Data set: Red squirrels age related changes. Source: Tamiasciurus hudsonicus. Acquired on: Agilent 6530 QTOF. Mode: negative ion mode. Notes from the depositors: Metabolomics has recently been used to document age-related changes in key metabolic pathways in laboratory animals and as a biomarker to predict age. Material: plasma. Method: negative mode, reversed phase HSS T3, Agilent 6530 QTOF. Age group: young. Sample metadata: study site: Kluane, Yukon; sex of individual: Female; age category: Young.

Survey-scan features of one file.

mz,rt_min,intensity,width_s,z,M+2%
411.138,23.23,4.5e3,6,-,-
460.172,23.23,4.5e3,4,1,51
428.189,23.23,4.1e3,4,1,17
725.492,23.23,4.1e3,3,1,-
709.462,23.23,3.8e3,4,1,-
409.137,23.23,3.1e3,4,-,-
684.458,23.23,3.0e3,4,1,61
963.758,23.23,3.0e3,2,1,-
567.534,23.23,2.3e3,3,-,-
957.741,23.23,2.2e3,4,1,32
423.224,23.23,2.1e3,9,-,-
715.467,23.23,2.1e3,3,-,-
437.199,23.23,2.0e3,4,-,-
947.716,23.23,1.7e3,4,1,-
284.418,23.23,1.7e3,5,-,-
762.474,23.23,1.4e3,3,-,-
946.725,23.23,1.4e3,3,-,-
793.479,23.23,1.3e3,4,-,-
890.759,23.23,1.3e3,2,-,-
450.187,23.23,1.2e3,5,-,-
134.892,23.24,5.3e3,37,-,-
669.460,23.24,5.3e3,4,1,53
409.209,23.24,5.1e3,3,1,49
666.455,23.24,4.3e3,3,1,30
659.433,23.24,4.0e3,5,1,80
895.771,23.24,3.9e3,3,1,-
647.475,23.24,2.9e3,3,-,-
440.157,23.24,2.7e3,3,1,-
719.476,23.24,2.7e3,4,1,-
648.470,23.24,2.6e3,3,1,-
477.198,23.24,2.4e3,5,1,46
381.195,23.24,2.3e3,2,-,-
400.179,23.24,1.8e3,3,1,-
382.191,23.24,1.4e3,3,-,-
698.475,23.24,1.3e3,3,-,-
688.454,23.24,1.3e3,3,-,-
975.718,23.24,1.2e3,2,-,-
413.209,23.25,6.0e3,5,-,-
418.160,23.25,2.0e3,4,-,-
487.301,23.25,1.5e3,8,-,-
415.136,23.25,1.2e3,3,-,-
413.134,23.26,3.1e3,6,-,-
481.210,23.26,2.4e3,6,-,-
499.181,23.26,1.6e3,5,-,-
433.201,23.27,4.4e3,4,1,20
471.195,23.27,2.5e3,7,1,-
587.201,23.27,2.3e3,7,1,-
555.213,23.27,1.6e3,5,-,-
549.197,23.27,1.3e3,6,-,-
602.210,23.27,1.2e3,5,-,-
423.166,23.28,5.9e3,4,1,27
593.364,23.28,3.3e3,3,1,-
603.391,23.28,2.6e3,3,-,-
818.555,23.28,1.9e3,4,1,-
458.221,23.28,2.0e3,5,-,-
325.312,23.29,2.0e3,2,-,-
720.499,23.30,2.4e3,4,-,-
367.237,23.31,2.8e3,4,1,42
430.181,23.31,1.7e3,3,-,-
536.371,23.31,1.2e3,3,-,-
447.183,23.32,5.8e3,4,-,-
624.425,23.32,5.0e3,3,1,-
345.255,23.32,4.7e3,3,-,-
438.208,23.32,4.7e3,4,-,-
449.180,23.32,4.2e3,4,1,34
746.515,23.32,4.2e3,3,1,30
459.209,23.32,4.1e3,3,-,-
445.252,23.32,3.6e3,3,-,-
496.214,23.32,3.2e3,4,1,-
472.205,23.32,2.9e3,4,1,45
439.220,23.32,2.9e3,3,-,-
721.498,23.32,2.4e3,3,1,41
410.207,23.32,2.3e3,2,-,-
439.148,23.32,2.1e3,3,-,-
429.186,23.32,2.0e3,4,-,-
359.295,23.32,1.8e3,3,-,-
347.256,23.32,1.7e3,3,-,-
507.230,23.32,1.5e3,3,-,-
468.245,23.32,1.4e3,3,1,-
711.463,23.32,1.2e3,3,-,-
614.396,23.32,1.1e3,4,-,-
311.291,23.33,5.5e3,3,-,-
355.285,23.33,2.7e3,3,-,-
437.158,23.33,2.2e3,3,-,-
513.243,23.33,1.7e3,3,-,-
279.232,23.33,1.3e3,14,-,-
930.545,23.33,1.2e3,13,1,-
844.570,23.34,1.5e3,3,-,-
845.560,23.34,1.1e3,5,-,-
650.436,23.36,2.2e3,4,1,-
860.564,23.38,3.4e3,6,-,-
165.896,23.40,1.8e3,5,-,-
740.504,23.41,1.2e3,4,-,-
929.538,23.42,1.9e3,73,-,-
816.536,23.42,1.4e3,8,1,-
316.943,23.42,1.2e3,12,-,-
335.294,23.43,3.2e3,4,1,-
910.568,23.43,1.5e3,4,1,44
920.588,23.43,1.2e3,3,-,-
445.210,23.44,1.5e3,3,-,-
